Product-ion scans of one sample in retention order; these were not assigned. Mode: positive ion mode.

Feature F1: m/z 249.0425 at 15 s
1) 249.0416=21
2) 173.0264=23
3) 161.0267=24
4) 155.0169=28
5) 147.0116=51
6) 143.0161=71
7) 131.0172=18
8) 130.0015=15
9) 129.0004=100
10) 127.0216=16
11) 119.0168=30
12) 113.0054=31
13) 111.0015=22
14) 101.0060=60

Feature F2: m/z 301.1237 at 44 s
1) 301.1253=37
2) 187.0723=39
3) 175.0707=19
4) 159.0780=17
5) 153.0153=26
6) 145.0603=10
7) 141.0633=10
8) 139.0359=100
9) 127.0359=21
10) 121.0621=42
11) 121.0272=16
12) 107.0468=28
13) 95.0489=17
14) 85.0273=23

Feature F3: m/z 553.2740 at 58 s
1) 206.0971=3
2) 205.0953=22
3) 189.0721=14
4) 188.0681=100
5) 159.0893=4
6) 146.0575=9
7) 144.0796=3

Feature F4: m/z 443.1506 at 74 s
1) 443.1521=100
2) 441.1363=4
3) 163.0367=16
4) 153.0147=10

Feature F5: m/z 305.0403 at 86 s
1) 240.9936=6
2) 226.9834=28
3) 208.9722=46
4) 190.9628=30
5) 185.0453=7
6) 180.9778=11
7) 162.9672=9
8) 154.0183=7
9) 153.0159=100
10) 139.0362=7
11) 127.0319=6
12) 126.0288=34
13) 123.0409=9
14) 107.0106=7

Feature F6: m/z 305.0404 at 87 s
1) 259.0103=10
2) 245.0868=7
3) 226.9824=17
4) 208.9738=26
5) 190.9647=35
6) 180.9803=7
7) 162.9649=6
8) 154.0187=7
9) 153.0165=100
10) 142.0842=7
11) 139.0377=8
12) 126.0302=17
13) 123.0423=7
14) 107.0089=6

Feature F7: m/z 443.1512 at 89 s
1) 443.1515=100
2) 441.1743=3
3) 441.0968=4
4) 425.1389=7
5) 397.1103=4
6) 355.1081=3
7) 281.0645=2
8) 226.9837=2
9) 212.0397=2
10) 190.9629=3
11) 185.0417=8
12) 153.0158=13
13) 134.0500=2
14) 123.0417=3

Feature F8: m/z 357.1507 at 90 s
1) 357.1508=100
2) 273.0902=1
3) 208.9729=1
4) 195.0975=1
5) 189.0728=1
6) 185.0398=1
7) 181.0477=4
8) 167.0676=3
9) 153.0168=3
10) 149.0598=1
11) 147.0623=1
12) 146.0560=2
13) 139.0706=2
14) 107.0462=4

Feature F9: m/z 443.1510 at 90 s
1) 443.1514=100
2) 441.0984=7
3) 240.9984=5
4) 201.0031=6
5) 197.0921=5
6) 154.0205=5
7) 153.0138=21

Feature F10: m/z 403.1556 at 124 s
1) 403.1566=100
2) 211.0936=9
3) 196.0695=14
4) 179.0673=5
5) 153.0155=13

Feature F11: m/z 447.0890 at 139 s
1) 447.0901=21
2) 445.1687=100
3) 269.0993=20
4) 251.0873=28
5) 226.9860=6
6) 217.0672=13
7) 208.9738=5
8) 199.0501=3
9) 190.9616=6
10) 163.0350=9
11) 154.0192=3
12) 153.0161=29
13) 127.0349=3

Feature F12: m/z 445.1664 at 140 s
1) 445.1685=100
2) 442.1682=3
3) 269.0995=15
4) 253.0989=3
5) 252.0885=4
6) 251.0854=33
7) 217.0658=11
8) 199.0553=4
9) 163.0346=3
10) 154.0213=3
11) 153.0155=22
12) 147.0408=3

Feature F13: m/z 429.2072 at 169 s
1) 429.2086=100
2) 427.1948=47
3) 427.1340=2
4) 412.2002=6
5) 411.1953=31
6) 265.1373=2
7) 203.0496=3
8) 153.0144=4
9) 147.0426=3

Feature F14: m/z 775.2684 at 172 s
1) 775.2681=100
2) 758.2584=6
3) 757.2577=14
4) 669.2256=3
5) 577.2150=5
6) 508.1745=13
7) 507.1716=50
8) 490.1631=5
9) 489.1609=16
10) 332.0764=3
11) 309.1165=8
12) 175.1167=18
13) 158.0900=4
14) 107.0472=25

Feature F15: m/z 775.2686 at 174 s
1) 775.2699=100
2) 758.2527=5
3) 757.2574=18
4) 669.2278=6
5) 577.2172=8
6) 508.1728=15
7) 507.1728=55
8) 506.1395=6
9) 490.1652=9
10) 489.1610=23
11) 309.1174=10
12) 175.1170=25
13) 158.0913=6
14) 107.0470=32

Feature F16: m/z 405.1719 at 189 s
1) 405.1714=42
2) 251.0525=27
3) 209.0439=10
4) 207.1342=9
5) 205.0464=13
6) 191.0298=12
7) 165.0540=18
8) 163.0368=19
9) 151.0361=100
10) 147.0400=9
11) 139.0364=67
12) 123.0424=18
13) 121.0622=14
14) 109.0309=10

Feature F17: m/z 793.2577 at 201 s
1) 793.2543=53
2) 775.2410=10
3) 688.2173=16
4) 687.2120=31
5) 669.2017=15
6) 449.0717=14
7) 415.1627=21
8) 309.1177=32
9) 176.1205=11
10) 175.1167=100
11) 158.0897=9
12) 153.0151=67
13) 152.0324=12
14) 107.0469=20

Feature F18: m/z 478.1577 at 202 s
1) 415.1605=7
2) 309.1177=25
3) 309.0582=7
4) 286.0688=7
5) 268.0578=10
6) 178.0578=7
7) 175.1168=41
8) 158.0908=14
9) 153.0157=100
10) 152.0318=30
11) 127.0364=7
12) 116.0683=8
13) 107.0473=20
14) 85.0274=8

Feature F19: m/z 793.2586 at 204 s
1) 793.2623=17
2) 410.1163=13
3) 409.1094=100
4) 349.1018=16
5) 307.0905=30
6) 303.0117=18
7) 243.1214=14
8) 225.1081=16
9) 193.1210=11
10) 181.0842=23
11) 175.1165=55
12) 163.0350=21
13) 153.0151=33
14) 107.0462=12

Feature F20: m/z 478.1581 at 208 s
1) 176.1193=8
2) 175.1168=100
3) 158.0902=10
4) 153.0161=3
5) 145.0471=4
6) 130.0959=7
7) 127.0366=5
8) 116.0683=12
9) 107.0471=10
10) 97.0271=4
11) 85.0271=7

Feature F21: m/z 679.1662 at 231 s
1) 475.1040=15
2) 437.1416=27
3) 287.0891=21
4) 245.0798=14
5) 241.0841=14
6) 211.0558=26
7) 194.0519=18
8) 193.0470=100
9) 181.0445=18
10) 175.0365=17
11) 165.0511=20
12) 147.0423=15
13) 139.0371=20
14) 107.0472=98

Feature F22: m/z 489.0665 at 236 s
1) 487.2083=6
2) 334.1615=6
3) 332.0842=7
4) 331.0794=100
5) 317.0636=16
6) 316.0582=9
7) 274.1290=3
8) 153.0157=23

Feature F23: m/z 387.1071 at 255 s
1) 367.1388=7
2) 265.0693=8
3) 261.1017=6
4) 207.0611=13
5) 189.0893=6
6) 181.0476=10
7) 164.0400=12
8) 163.0367=100
9) 147.0786=7
10) 145.0274=17
11) 137.0570=18
12) 135.0406=17
13) 123.0418=19
14) 103.0358=8

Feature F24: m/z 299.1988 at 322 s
1) 286.0437=55
2) 259.0538=8
3) 258.0502=100
4) 213.0524=5
5) 187.0749=5
6) 185.1319=6
7) 167.0318=27
8) 157.0972=9
9) 147.1127=7
10) 143.0839=8
11) 135.0414=5
12) 133.0981=7
13) 124.0153=6
14) 119.0838=7

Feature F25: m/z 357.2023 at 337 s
1) 357.2035=100
2) 355.1796=3
3) 215.1035=3
4) 199.1455=4
5) 173.1316=3
6) 173.0948=6
7) 159.1149=4
8) 151.0365=3
9) 133.0995=5
10) 119.0840=3
11) 109.0984=4
12) 107.0831=4

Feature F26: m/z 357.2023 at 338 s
1) 357.2032=100
2) 331.0439=5
3) 165.0910=6
4) 137.0970=5
5) 135.1173=6
6) 133.0986=7
7) 121.0999=8
8) 107.0842=5
9) 105.0695=6

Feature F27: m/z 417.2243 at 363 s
1) 417.2263=12
2) 415.2427=21
3) 404.1119=11
4) 390.0917=20
5) 389.0854=100
6) 361.0907=24
7) 360.2230=8
8) 359.2204=52
9) 357.2033=9
10) 333.1608=8
11) 217.1221=13
12) 199.1443=7
13) 121.0993=8
14) 107.0839=8

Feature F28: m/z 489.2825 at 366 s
1) 489.2810=100
2) 487.2667=46
3) 354.1585=6
4) 353.1534=29
5) 337.1626=3
6) 335.1411=3
7) 203.1784=2
8) 201.1585=3
9) 201.0350=4
10) 147.0437=3
11) 145.0982=3
12) 135.1133=2
13) 133.0981=3
14) 107.0839=3

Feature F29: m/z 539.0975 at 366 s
1) 539.0971=100
2) 537.2535=9
3) 392.2104=5
4) 391.2072=8
5) 373.1987=3
6) 371.1813=5
7) 257.0439=4
8) 184.0723=6
9) 175.1120=4
10) 165.0936=5
11) 163.1101=4
12) 135.1166=3
13) 123.0790=4
14) 109.0987=4

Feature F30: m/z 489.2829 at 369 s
1) 489.2818=100
2) 487.3020=16
3) 487.2607=14
4) 486.3270=6
5) 486.2473=5
6) 354.1559=5
7) 353.1552=35
8) 287.1596=4
9) 189.1626=6
10) 173.1327=5
11) 149.0950=5
12) 147.1132=4
13) 107.0839=4
14) 93.0696=5

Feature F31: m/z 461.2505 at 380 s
1) 461.2506=72
2) 459.3093=11
3) 459.2541=9
4) 403.2439=10
5) 402.2338=17
6) 401.2283=66
7) 385.2248=7
8) 341.2081=13
9) 334.1705=16
10) 333.1658=100
11) 323.1924=14
12) 287.0534=7
13) 273.1448=14
14) 133.0968=8

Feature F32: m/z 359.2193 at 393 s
1) 359.2183=14
2) 357.2013=4
3) 345.0926=21
4) 344.0879=100
5) 343.0834=11
6) 330.0726=7
7) 329.0638=37
8) 315.0847=3
9) 302.0715=6
10) 301.0692=24
11) 299.0508=3
12) 283.0610=5
13) 273.0708=3
14) 149.0912=4

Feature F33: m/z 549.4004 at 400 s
1) 547.3143=10
2) 256.1973=15
3) 255.1938=90
4) 242.1820=19
5) 241.1788=100
6) 223.1659=15
7) 195.1717=34
8) 181.1563=35
9) 177.1625=21
10) 163.1445=14
11) 137.1292=16
12) 123.1139=26
13) 121.1004=14
14) 95.0839=9

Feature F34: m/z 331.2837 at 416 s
1) 329.1013=29
2) 315.0814=18
3) 314.0767=100
4) 313.0689=15
5) 299.0534=18
6) 286.0806=6
7) 285.0741=5
8) 271.0586=14
9) 243.0630=5

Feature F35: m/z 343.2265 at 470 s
1) 283.2636=100
2) 147.0986=31

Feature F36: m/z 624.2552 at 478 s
1) 622.0292=100
2) 605.2375=3
3) 558.0167=4
4) 540.0071=11
5) 477.9893=4

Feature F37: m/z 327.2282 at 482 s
1) 327.2292=100
2) 325.2096=6
3) 186.2196=9

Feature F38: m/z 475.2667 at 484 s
1) 473.3204=4
2) 340.1431=20
3) 339.1386=100
4) 337.1179=12
5) 233.1174=7
6) 135.1152=11
7) 130.0174=8
8) 129.0136=84
9) 121.0993=5

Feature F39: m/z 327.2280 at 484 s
1) 327.2271=9
2) 312.1324=14
3) 309.1514=8
4) 299.1244=15
5) 297.1089=10
6) 286.1103=11
7) 285.1098=100
8) 284.1388=10
9) 270.0835=12
10) 247.0951=44
11) 230.0886=8
12) 229.0844=93
13) 163.0738=24
14) 135.1140=7

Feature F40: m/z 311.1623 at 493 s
1) 311.1626=100
2) 300.0949=5
3) 297.1422=8
4) 296.1367=24
5) 295.1323=22
6) 281.1179=10

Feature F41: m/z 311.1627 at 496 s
1) 311.1635=100
2) 297.1406=4
3) 296.1372=24
4) 295.1322=23
5) 281.1117=6
6) 271.1311=4
7) 270.1248=9
8) 256.1041=3
9) 255.1025=20
10) 229.0835=13
11) 214.0630=7
12) 211.0725=5
13) 164.0789=4
14) 135.0831=3

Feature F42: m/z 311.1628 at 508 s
1) 311.1623=100
2) 297.1434=10
3) 296.1382=33
4) 295.1309=22
5) 281.1210=4

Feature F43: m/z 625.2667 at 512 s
1) 625.2661=9
2) 623.0316=24
3) 622.0289=100
4) 565.2457=4
5) 558.0192=5
6) 540.0074=14
7) 538.2565=4
8) 477.9886=6
9) 475.9911=3
10) 455.9855=3
11) 393.9675=4

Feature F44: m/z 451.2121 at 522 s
1) 316.0891=21
2) 315.0854=100
3) 301.0656=4
4) 300.0606=16
5) 282.0512=12
6) 254.0566=8
7) 163.1118=6

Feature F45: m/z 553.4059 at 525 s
1) 553.4060=100
2) 551.3651=11
3) 313.1979=18
4) 295.1863=22
5) 109.0995=5

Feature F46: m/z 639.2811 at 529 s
1) 637.4165=8
2) 637.3052=100
3) 578.2854=8
4) 577.2784=9
5) 553.2775=7
6) 552.2785=17
7) 551.2533=7
8) 550.2584=12
9) 147.1120=4

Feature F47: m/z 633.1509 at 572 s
1) 633.1507=100
2) 373.1014=3
3) 361.0309=3
4) 357.0692=7
5) 356.0705=8
6) 355.0683=6
7) 225.0440=3
8) 223.0584=3

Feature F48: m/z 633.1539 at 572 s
1) 633.1516=100
2) 357.0625=7
3) 356.0689=7

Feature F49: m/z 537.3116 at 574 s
1) 537.3092=100
2) 535.3916=5
3) 299.3024=4
4) 282.2777=12

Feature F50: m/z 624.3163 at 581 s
1) 622.3113=52
2) 622.0297=12
3) 621.3080=100
4) 593.2769=4
5) 562.2894=11
6) 561.2863=26

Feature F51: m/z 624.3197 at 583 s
1) 622.3107=17
2) 622.0301=100
3) 621.3079=37
4) 562.2902=4
5) 561.2861=9
6) 558.0157=4
7) 540.0057=10
8) 477.9898=4

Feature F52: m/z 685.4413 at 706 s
1) 685.4363=100
2) 226.9489=2
3) 158.9621=1

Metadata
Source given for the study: food metagenome
Instrument: maXis
Study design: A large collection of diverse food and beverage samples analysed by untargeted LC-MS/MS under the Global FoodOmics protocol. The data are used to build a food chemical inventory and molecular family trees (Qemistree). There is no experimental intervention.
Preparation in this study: Food samples extracted following Global FoodOmics protocol; analysed by untargeted LC-MS/MS on a maXis qTOF instrument; injection volume and dilution vary.
Run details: method: dilution 1x; material: Mediterranean Oregano Leaves
Study: GFOP - subsets - Qemistree
Tags: food, global foodomics
